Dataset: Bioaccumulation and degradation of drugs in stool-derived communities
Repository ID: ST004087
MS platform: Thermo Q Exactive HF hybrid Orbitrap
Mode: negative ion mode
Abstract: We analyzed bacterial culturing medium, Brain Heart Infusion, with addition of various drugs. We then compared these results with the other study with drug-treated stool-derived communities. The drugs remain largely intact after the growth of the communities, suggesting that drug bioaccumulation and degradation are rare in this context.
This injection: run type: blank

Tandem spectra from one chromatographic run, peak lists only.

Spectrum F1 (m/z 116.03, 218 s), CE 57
{50.34, 4}; {50.69, 3}; {63.89, 4}
{75.94, 4}; {99.92, 67}; {115.92, 100}
{116.07, 21}

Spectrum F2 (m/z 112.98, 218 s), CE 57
{68.99, 100}; {112.98, 4}

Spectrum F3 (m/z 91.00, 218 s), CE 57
{52.32, 51}; {64.67, 52}; {65.89, 53}
{78.78, 55}; {90.93, 100}; {91.28, 53}

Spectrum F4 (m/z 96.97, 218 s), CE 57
{69.03, 4}; {78.85, 4}; {78.96, 100}
{86.57, 5}; {96.96, 15}; {96.97, 10}

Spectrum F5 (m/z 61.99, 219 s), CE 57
{55.09, 2}; {61.99, 100}

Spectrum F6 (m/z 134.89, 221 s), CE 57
{70.80, 8}; {87.98, 8}; {94.04, 8}
{99.92, 18}; {103.44, 7}; {115.59, 8}
{134.86, 15}; {134.89, 100}

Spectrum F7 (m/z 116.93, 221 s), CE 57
{73.03, 2}; {99.92, 74}; {116.90, 2}
{116.93, 100}

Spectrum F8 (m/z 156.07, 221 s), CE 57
{62.17, 30}; {65.68, 40}; {67.07, 29}
{89.78, 32}; {93.59, 45}; {112.07, 33}
{155.87, 80}; {156.07, 100}

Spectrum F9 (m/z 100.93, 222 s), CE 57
{69.03, 45}; {84.00, 57}; {91.54, 51}
{92.85, 47}; {94.04, 44}; {100.93, 73}
{100.93, 100}

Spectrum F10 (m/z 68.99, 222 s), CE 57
{53.23, 5}; {68.99, 100}

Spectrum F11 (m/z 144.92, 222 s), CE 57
{50.31, 16}; {51.60, 17}; {99.85, 14}
{99.92, 27}; {101.35, 15}; {101.88, 16}
{115.92, 100}; {134.59, 19}

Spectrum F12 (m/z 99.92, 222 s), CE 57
{53.53, 8}; {60.22, 7}; {65.40, 9}
{65.98, 8}; {73.49, 9}; {95.86, 10}
{99.92, 100}

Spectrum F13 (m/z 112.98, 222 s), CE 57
{68.99, 100}; {112.98, 3}

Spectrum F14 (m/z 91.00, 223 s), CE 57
{51.07, 77}; {53.75, 71}; {56.72, 72}
{59.75, 74}; {63.28, 76}; {90.93, 100}

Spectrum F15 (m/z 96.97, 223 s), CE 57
{60.30, 3}; {78.96, 100}; {79.96, 4}
{88.61, 4}; {94.07, 4}; {96.96, 9}
{96.97, 8}

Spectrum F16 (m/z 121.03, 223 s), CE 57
{65.34, 12}; {71.25, 15}; {72.69, 14}
{107.60, 15}; {117.52, 13}; {121.03, 100}

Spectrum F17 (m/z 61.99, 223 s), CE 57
{51.33, 1}; {61.99, 100}

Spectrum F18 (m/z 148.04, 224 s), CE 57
{68.76, 91}; {68.82, 96}; {144.28, 100}

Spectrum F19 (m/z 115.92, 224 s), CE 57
{51.10, 5}; {53.55, 5}; {61.68, 5}
{68.47, 5}; {69.36, 5}; {76.40, 5}
{78.85, 5}; {99.93, 71}; {115.92, 100}
{116.07, 23}

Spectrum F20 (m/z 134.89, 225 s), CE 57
{52.31, 11}; {55.73, 10}; {99.92, 25}
{118.46, 12}; {134.86, 24}; {134.89, 100}

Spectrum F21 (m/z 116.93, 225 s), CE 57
{99.92, 71}; {116.93, 100}

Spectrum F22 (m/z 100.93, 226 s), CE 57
{55.28, 30}; {57.06, 29}; {76.33, 29}
{100.93, 45}; {100.93, 100}

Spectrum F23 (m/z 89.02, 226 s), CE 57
{53.97, 100}; {85.85, 98}

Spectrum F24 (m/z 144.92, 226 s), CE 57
{58.82, 15}; {100.93, 18}; {115.92, 100}
{136.13, 16}

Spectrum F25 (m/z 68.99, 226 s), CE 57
{57.44, 6}; {62.93, 6}; {68.99, 100}

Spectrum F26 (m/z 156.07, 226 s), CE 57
{55.62, 54}; {71.01, 46}; {124.89, 45}
{154.02, 46}; {156.07, 100}

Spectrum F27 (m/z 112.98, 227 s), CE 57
{68.99, 100}; {112.98, 4}

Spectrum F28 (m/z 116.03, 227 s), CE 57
{51.39, 4}; {58.59, 5}; {65.28, 4}
{69.09, 3}; {75.82, 5}; {99.92, 78}
{115.92, 100}; {116.07, 23}

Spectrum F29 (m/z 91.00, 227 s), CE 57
{71.74, 100}

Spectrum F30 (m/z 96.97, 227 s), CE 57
{51.69, 4}; {54.62, 4}; {57.18, 4}
{60.56, 5}; {73.38, 4}; {78.96, 100}
{81.76, 4}; {93.70, 5}; {96.96, 13}
{96.97, 9}

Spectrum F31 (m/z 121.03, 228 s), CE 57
{50.03, 18}; {53.99, 17}; {74.73, 15}
{86.28, 17}; {89.66, 17}; {105.44, 16}
{109.40, 18}; {121.03, 100}

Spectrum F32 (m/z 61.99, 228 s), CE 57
{52.65, 99}; {59.51, 100}

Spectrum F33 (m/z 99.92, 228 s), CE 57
{54.19, 93}; {59.49, 92}; {64.23, 91}
{83.34, 100}
